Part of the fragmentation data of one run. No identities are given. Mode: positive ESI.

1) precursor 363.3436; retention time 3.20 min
328.2934 [100] 346.3045 [59] 254.2563 [20] 272.2678 [5] 253.2540 [4] 327.2895 [3] 57.0728 [3] 71.0871 [2]

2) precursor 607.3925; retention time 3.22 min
607.3842 [100] 323.2262 [68] 301.1393 [47] 329.2423 [30] 431.3878 [16] 165.0901 [7] 487.2303 [2] 329.1617 [1]

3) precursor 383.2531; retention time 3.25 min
323.2262 [100] 383.2547 [38] 301.1411 [14] 324.2287 [3] 341.2410 [2]

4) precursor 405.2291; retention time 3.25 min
405.2314 [100] 323.2252 [65] 345.2126 [13] 322.2159 [7] 364.2549 [7] 363.2207 [4] 370.2725 [3] 364.2386 [3]
370.2997 [2] 221.0964 [2] 388.3322 [2] 370.3608 [2] 59.0617 [1] 127.0943 [1]

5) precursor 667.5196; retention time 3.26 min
667.5132 [100] 607.5016 [31] 323.2263 [30] 309.2093 [11] 383.2509 [4] 301.1387 [2] 341.2355 [1] 607.3829 [1]
323.3090 [1] 649.4200 [1] 329.2486 [1] 607.4123 [1] 607.1758 [1]

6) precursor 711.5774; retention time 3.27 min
367.2811 [100] 711.5739 [14] 651.5441 [9] 591.5242 [4]

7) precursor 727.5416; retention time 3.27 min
667.5168 [100] 607.4957 [17] 443.2689 [15] 309.2103 [13] 323.2272 [13] 383.2445 [7] 668.5249 [2]

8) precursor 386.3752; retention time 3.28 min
59.0639 [100] 369.2743 [35] 326.2338 [30] 327.0796 [22] 351.2519 [21] 369.1908 [20] 369.1374 [16] 351.3269 [16]
369.3340 [12] 368.3229 [12] 95.0878 [10] 283.2598 [10] 369.2974 [9] 351.3445 [9] 169.1227 [8] 369.1577 [6]
369.3096 [6] 290.9242 [5] 57.0729 [5] 215.1374 [4] 88.1193 [4] 83.0523 [4] 97.0674 [3]

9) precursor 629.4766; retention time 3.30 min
629.4727 [100] 301.1412 [7] 351.3093 [6] 465.2570 [5] 612.4011 [4] 351.0901 [3] 59.0619 [3] 569.3218 [3]
279.1688 [3] 612.5098 [3] 302.1399 [3] 569.2469 [2] 569.2964 [2] 199.0144 [2] 509.1471 [2] 302.1591 [2]
285.1811 [2] 398.2820 [2] 351.1069 [2] 351.1514 [2] 350.3109 [2] 285.1717 [1] 351.2294 [1] 612.4674 [1]
103.0758 [1] 379.2650 [1] 509.2021 [1] 285.1443 [1] 285.1624 [1]

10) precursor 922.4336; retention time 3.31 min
922.4338 [100] 638.1594 [69] 577.5142 [11] 594.1699 [8] 862.5357 [5] 623.5013 [4] 521.1426 [3] 656.1652 [3]
887.1391 [2] 733.0358 [2] 644.3038 [1]

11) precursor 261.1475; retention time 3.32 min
98.9748 [100] 158.9940 [35] 99.9788 [29] 140.0001 [27] 141.0376 [22] 159.9965 [18] 160.0327 [15] 201.0595 [14]
141.0042 [11] 159.0372 [11] 201.0222 [10] 244.1180 [9] 226.1897 [8] 220.0549 [7] 124.1107 [6] 244.1500 [5]
243.0200 [5] 243.1213 [5] 219.0834 [4] 200.9371 [4] 100.9759 [4] 140.9937 [4] 141.0106 [4] 160.0153 [4]
159.0152 [4] 201.0381 [3] 226.1488 [3] 141.0163 [2] 124.0833 [2]

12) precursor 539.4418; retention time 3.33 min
539.4397 [100] 59.0627 [14] 261.1054 [2] 495.3091 [2] 503.3317 [2] 481.2699 [2] 479.2852 [2] 479.3263 [2]
261.1163 [2] 479.2318 [2] 323.2277 [1] 119.0873 [1] 419.1962 [1] 481.2422 [1] 479.1762 [1] 477.1361 [1]
454.1736 [1] 233.1497 [1] 282.0436 [1] 137.0952 [1] 521.4368 [1] 481.2229 [1] 453.2551 [1]

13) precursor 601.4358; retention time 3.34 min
601.4374 [100] 413.3174 [15] 481.2088 [12] 543.3909 [6] 525.3706 [5] 59.0625 [4] 336.2890 [3] 583.4013 [2]
541.3289 [2] 541.2344 [2] 415.2523 [1] 543.3614 [1] 413.3458 [1] 327.1820 [1] 497.1783 [1] 471.1962 [1]
584.4651 [1] 426.3335 [1] 454.3630 [1] 542.3190 [1] 583.3093 [1] 323.1508 [1] 541.1328 [1] 541.2020 [1]
413.2686 [1] 541.3051 [1] 416.2495 [1]

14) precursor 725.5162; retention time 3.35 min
725.5092 [100] 335.1259 [13] 413.2672 [9] 88.1133 [6] 717.0108 [5] 690.3786 [4] 133.0864 [3] 708.3887 [2]
221.1321 [2] 177.1110 [2] 341.3418 [2] 717.4940 [2] 89.0614 [2] 666.4802 [1] 665.5228 [1] 665.5507 [1]

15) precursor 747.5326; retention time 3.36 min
747.5317 [100] 739.0107 [7] 618.3193 [4] 739.5184 [4] 730.4456 [4] 177.1092 [3] 133.0846 [2] 616.1675 [2]
600.2894 [2] 111.0913 [2] 618.3408 [1] 674.3696 [1] 562.2443 [1] 438.2099 [1] 674.4075 [1] 155.0983 [1]
618.2931 [1] 688.3469 [1] 739.0494 [1] 265.1686 [1] 276.1044 [1] 221.1324 [1] 506.1915 [1] 89.0615 [1]
740.4659 [1] 163.1106 [1] 562.2723 [1] 687.3085 [1] 221.1466 [1] 413.2593 [1] 441.2784 [1] 618.2747 [1]
506.2132 [1] 353.2213 [1] 544.2591 [1] 745.1339 [1]

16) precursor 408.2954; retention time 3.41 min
149.0233 [100] 391.2831 [50] 408.2934 [27] 167.0338 [14] 279.1603 [8] 113.1334 [4] 136.0424 [4] 71.0877 [3]
349.2421 [3] 261.1510 [3]

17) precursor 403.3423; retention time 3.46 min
385.3270 [100] 403.3395 [33] 267.2695 [3] 59.0620 [3] 320.2387 [3] 101.0617 [3]

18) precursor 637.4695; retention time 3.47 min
637.4698 [100] 628.9578 [13] 629.4525 [11] 581.2447 [11] 526.0223 [8] 133.0842 [6] 635.4265 [5] 464.0061 [4]
89.0627 [4] 525.1971 [3] 620.4492 [3] 221.1413 [3] 177.1171 [2] 385.3656 [2] 502.8124 [2] 341.3360 [2]
462.9950 [1] 265.1529 [1] 581.3013 [1] 578.0060 [1] 243.1528 [1] 393.0772 [1] 386.9423 [1] 629.4146 [1]
353.1863 [1] 353.2097 [1] 602.0809 [1] 577.2377 [1] 577.3598 [1]

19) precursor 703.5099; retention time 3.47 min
703.5054 [100] 301.1414 [8] 425.3153 [5] 425.3327 [4] 694.9922 [4] 184.0728 [3] 616.1608 [2] 221.1385 [2]
177.1113 [1] 643.2972 [1] 133.0877 [1] 605.5490 [1] 599.1476 [1] 313.2388 [1] 355.0703 [1] 185.0746 [1]
175.1257 [1] 309.1989 [1] 685.4385 [1] 616.2008 [1] 605.5091 [1] 265.1713 [1] 239.1457 [1] 695.4954 [1]

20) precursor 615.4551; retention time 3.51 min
615.4558 [100] 606.9387 [19] 607.4421 [6] 133.0862 [5] 89.0603 [4] 177.1127 [3] 341.3426 [2] 557.1714 [2]
221.1373 [2] 480.7972 [2] 472.2878 [2] 353.2214 [2] 613.4888 [2] 265.1660 [1] 385.3742 [1] 309.1981 [1]
555.3861 [1] 377.8080 [1] 608.3997 [1] 199.1270 [1] 87.0461 [1] 571.2482 [1] 447.3819 [1] 73.0665 [1]
556.1868 [1] 131.0700 [1] 608.3703 [1] 385.3567 [1] 117.0920 [1] 357.0674 [1]

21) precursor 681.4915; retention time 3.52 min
681.4910 [100] 664.4564 [31] 608.3978 [9] 496.2628 [6] 646.4337 [4] 552.3422 [4] 413.2729 [3] 133.0850 [3]
177.1148 [2] 664.3843 [2] 628.2513 [2] 608.3649 [2] 551.3571 [2] 503.3896 [2] 89.0612 [2] 608.3824 [2]
538.8239 [1] 291.1771 [1] 309.2063 [1] 672.9500 [1] 672.9830 [1] 663.4751 [1] 607.3541 [1] 184.0804 [1]
59.0636 [1] 323.2164 [1]

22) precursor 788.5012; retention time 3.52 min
788.5114 [100] 647.4872 [11] 615.4526 [6] 587.4216 [5] 184.0727 [4] 277.1793 [3] 728.4445 [2] 770.5289 [2]
756.4695 [2] 397.2850 [1] 603.5360 [1] 398.3027 [1] 605.4364 [1] 231.1821 [1] 629.4479 [1] 397.3218 [1]
433.3346 [1] 615.4911 [1]

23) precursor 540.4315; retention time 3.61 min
540.4261 [100] 523.3974 [54] 253.1066 [27] 191.1052 [23] 165.0903 [10] 480.2721 [8] 235.0941 [7] 211.0949 [7]
271.1193 [7] 389.2652 [5] 505.3858 [4] 207.1017 [4] 189.0929 [4] 209.1185 [4] 193.0836 [3] 523.3268 [3]
149.0968 [3] 217.0866 [3] 403.2989 [3] 163.1102 [2] 482.2488 [2] 496.3006 [2] 327.2100 [2] 522.4037 [2]
505.4726 [2] 145.1006 [2] 385.3008 [2] 133.0633 [2] 137.1030 [2] 128.0695 [2] 522.4305 [1] 221.1845 [1]
133.0827 [1] 505.3206 [1] 406.2234 [1] 487.4267 [1]

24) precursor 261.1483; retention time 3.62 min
98.9761 [100] 140.0010 [41] 261.1507 [32] 158.9935 [30] 99.9765 [30] 159.0314 [26] 243.1563 [26] 160.0362 [25]
141.0062 [22] 141.0420 [15] 201.0519 [15] 226.1885 [9] 159.9995 [8] 226.1747 [6] 202.1140 [6] 144.9237 [2]

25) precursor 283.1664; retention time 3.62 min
283.1667 [100] 223.0972 [48] 114.9586 [47] 182.0808 [37] 241.1664 [35] 140.0347 [31] 140.0756 [30] 227.0871 [29]
171.0232 [27] 247.2416 [22] 163.0186 [18] 223.1474 [17] 84.0869 [15] 266.1555 [14] 265.1755 [14] 200.1075 [12]
151.0322 [10] 112.0430 [9] 102.9732 [8] 223.0546 [8] 182.1139 [8] 181.1097 [8] 151.0214 [7] 138.0967 [7]
112.0736 [6] 67.0563 [5] 57.0716 [4] 222.1734 [4] 207.0975 [4] 200.1414 [4] 200.1753 [4] 154.0899 [3]
151.0395 [3] 149.0871 [3] 96.9525 [3]

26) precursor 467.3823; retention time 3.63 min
449.3002 [100] 59.0662 [56] 405.0521 [36] 393.3971 [35] 59.0604 [29] 151.0742 [29] 409.1800 [24] 227.1330 [18]
449.4124 [12]

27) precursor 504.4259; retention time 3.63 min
428.3658 [100] 504.4236 [58] 446.3740 [42] 391.2893 [12] 165.0879 [7] 469.3914 [5] 469.3275 [5] 469.3640 [5]
444.3001 [4] 133.0924 [4] 469.3531 [4] 149.0220 [4] 487.2784 [3] 461.2746 [3] 59.0599 [3] 293.2324 [2]
444.9592 [2] 421.2777 [2] 391.2640 [2]

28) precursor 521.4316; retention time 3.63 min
521.4313 [100] 59.0624 [17] 445.3616 [7] 427.3567 [6] 463.3828 [5] 463.3600 [4] 503.3836 [4] 130.1557 [3]
461.2952 [2] 381.2761 [2] 381.3015 [2] 504.3001 [1] 167.0821 [1] 463.4105 [1] 112.0863 [1]

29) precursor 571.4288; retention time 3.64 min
571.4254 [100] 562.9173 [28] 563.4128 [8] 133.0846 [6] 177.1118 [5] 89.0593 [4] 413.2629 [3] 341.3452 [3]
436.7732 [3] 221.1382 [2] 265.1680 [2] 554.4063 [2] 309.1980 [2] 569.6070 [2] 243.1537 [1] 428.2528 [1]
301.1329 [1] 377.8011 [1] 131.0695 [1] 199.1264 [1] 57.0712 [1] 428.2794 [1] 161.1159 [1] 253.2913 [1]
547.3266 [1] 175.1003 [1] 511.8159 [1]

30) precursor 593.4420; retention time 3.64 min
593.4397 [100] 584.9272 [18] 585.4341 [12] 133.0858 [7] 177.1099 [4] 89.0596 [4] 221.1369 [3] 385.3556 [3]
458.7906 [2] 341.3376 [2] 576.4647 [2] 533.3336 [2] 591.3609 [1] 161.1185 [1] 576.4053 [1] 155.0962 [1]
450.2719 [1] 591.5549 [1] 533.2420 [1] 533.3650 [1] 397.2444 [1] 203.0381 [1] 266.1664 [1]

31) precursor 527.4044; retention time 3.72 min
527.4020 [100] 518.8898 [35] 519.3926 [8] 133.0874 [7] 177.1119 [6] 384.2350 [4] 510.3853 [4] 89.0609 [4]
221.1384 [3] 392.7581 [2] 309.1838 [2] 265.1599 [2] 467.1305 [2] 385.3773 [1] 503.3021 [1] 341.3545 [1]
155.0984 [1] 124.0834 [1] 243.1573 [1] 71.0848 [1] 520.3380 [1] 341.3311 [1] 57.0732 [1] 199.1229 [1]
392.7390 [1] 117.0891 [1] 59.0628 [1] 131.0770 [1] 297.3126 [1] 85.1009 [1]

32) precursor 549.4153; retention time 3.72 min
549.4106 [100] 489.2509 [34] 540.9020 [33] 541.4034 [16] 133.0845 [7] 317.0988 [6] 177.1111 [5] 89.0594 [5]
317.1190 [5] 204.9753 [4] 341.3438 [4] 406.2502 [3] 221.1363 [3] 414.7617 [2] 309.1996 [2] 447.3844 [2]
386.3588 [2] 102.0722 [2] 307.1803 [2] 532.2714 [2] 295.6833 [2] 406.2309 [1] 385.3573 [1] 385.3842 [1]
197.0871 [1] 71.0861 [1] 124.0826 [1] 263.1384 [1] 252.1648 [1] 547.3339 [1] 243.1541 [1] 541.3769 [1]
134.0843 [1] 490.2550 [1] 119.0877 [1]

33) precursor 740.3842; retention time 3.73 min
740.3879 [100] 88.1126 [15] 625.5258 [10] 381.3023 [8] 382.3044 [6] 413.2665 [5] 313.2782 [5] 599.5087 [4]
626.4918 [2] 350.3580 [2] 705.4612 [1] 184.0739 [1] 382.3206 [1] 184.0803 [1] 599.4711 [1] 467.3761 [1]
413.2999 [1]

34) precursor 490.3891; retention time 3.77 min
490.3845 [100] 100.1117 [34] 473.2837 [12] 472.3818 [4] 83.0875 [3] 455.3619 [2] 88.1140 [2] 455.3231 [2]
313.2758 [2] 169.0898 [2] 473.3415 [1] 407.2906 [1] 488.8257 [1] 407.3128 [1] 407.2659 [1] 305.1139 [1]
407.2251 [1] 397.0988 [1] 391.2758 [1] 361.1707 [1] 325.9667 [1]

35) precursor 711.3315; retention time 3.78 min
711.3373 [100] 538.0198 [18] 600.0476 [12] 651.1500 [12] 670.5029 [11] 616.0516 [10] 59.0627 [9] 321.2412 [9]
135.0636 [6] 651.3441 [5] 539.0276 [4] 694.1031 [4] 175.1230 [4] 600.0256 [4] 650.9872 [4] 600.0018 [4]
676.1179 [4] 537.0317 [3] 413.2578 [3] 693.4459 [3] 649.4127 [3] 197.0814 [3] 525.9885 [3] 413.2691 [2]
693.4823 [2] 676.1014 [2] 651.0088 [2] 616.0869 [2] 599.0509 [2] 539.0046 [2] 537.0077 [2] 526.0234 [2]
463.9985 [2] 432.2500 [2] 321.1658 [2] 694.4769 [2]

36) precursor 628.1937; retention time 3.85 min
371.1013 [100] 355.0702 [89] 628.1950 [66] 445.1205 [31] 223.0631 [26] 281.0508 [21] 266.9993 [20] 341.0180 [18]
429.0883 [18] 593.1577 [9] 297.0821 [8] 207.0322 [7] 611.1676 [6] 241.0732 [3] 389.1106 [3] 73.0480 [2]

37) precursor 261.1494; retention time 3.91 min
98.9745 [100] 140.0046 [47] 201.1051 [38] 141.0082 [33] 159.0311 [30] 99.9821 [26] 201.0580 [21] 200.9689 [13]
160.0294 [11] 160.0396 [11] 159.9139 [11] 159.0009 [11] 226.1514 [9] 99.9960 [9] 140.9998 [7] 140.0241 [7]
201.0206 [6] 138.0993 [3] 59.0608 [2]

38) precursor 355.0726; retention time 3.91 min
355.0706 [100] 267.0001 [32] 338.3392 [23] 250.9712 [11] 73.0496 [8] 235.0454 [5] 295.0726 [5] 254.1709 [4]
102.0923 [3] 279.1638 [3] 295.2007 [2] 59.0630 [2] 149.0175 [2] 321.3075 [2] 224.1733 [1] 339.0345 [1]
295.2292 [1] 151.1251 [1] 254.1569 [1] 212.1592 [1] 103.0671 [1] 181.1069 [1] 57.0739 [1] 338.2851 [1]
83.0902 [1] 221.2456 [1] 95.0893 [1]

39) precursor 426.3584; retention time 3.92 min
409.3305 [100] 153.0906 [98] 426.3614 [89] 135.0797 [16] 125.0961 [10] 93.0700 [9] 83.0499 [6] 239.2368 [6]
111.0792 [5] 321.2782 [4] 391.3559 [4] 109.0673 [3] 97.0310 [3] 391.3231 [3] 367.3161 [2] 71.0504 [2]
409.3766 [2] 95.0490 [2] 109.1008 [2]

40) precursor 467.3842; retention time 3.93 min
467.3785 [100] 59.0621 [27] 391.2804 [13] 407.3235 [5] 450.3853 [4] 249.1450 [4] 325.3141 [3] 91.0520 [2]
305.9386 [1]

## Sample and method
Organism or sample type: Mus musculus
Study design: Untargeted lipidomics compares hepatic lipid profiles of wild type and knockout mice fed a high fat diet for 10 weeks. Each sample pooled liver tissue from three mice of the same group.
This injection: genotype: knockout; method: QTOF positive mode; material: liver; medium: high fat diet for 10 weeks
Data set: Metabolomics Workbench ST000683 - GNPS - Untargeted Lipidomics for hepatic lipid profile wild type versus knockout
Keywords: Metabolomics Workbench, ST000683, MS analysis
MassIVE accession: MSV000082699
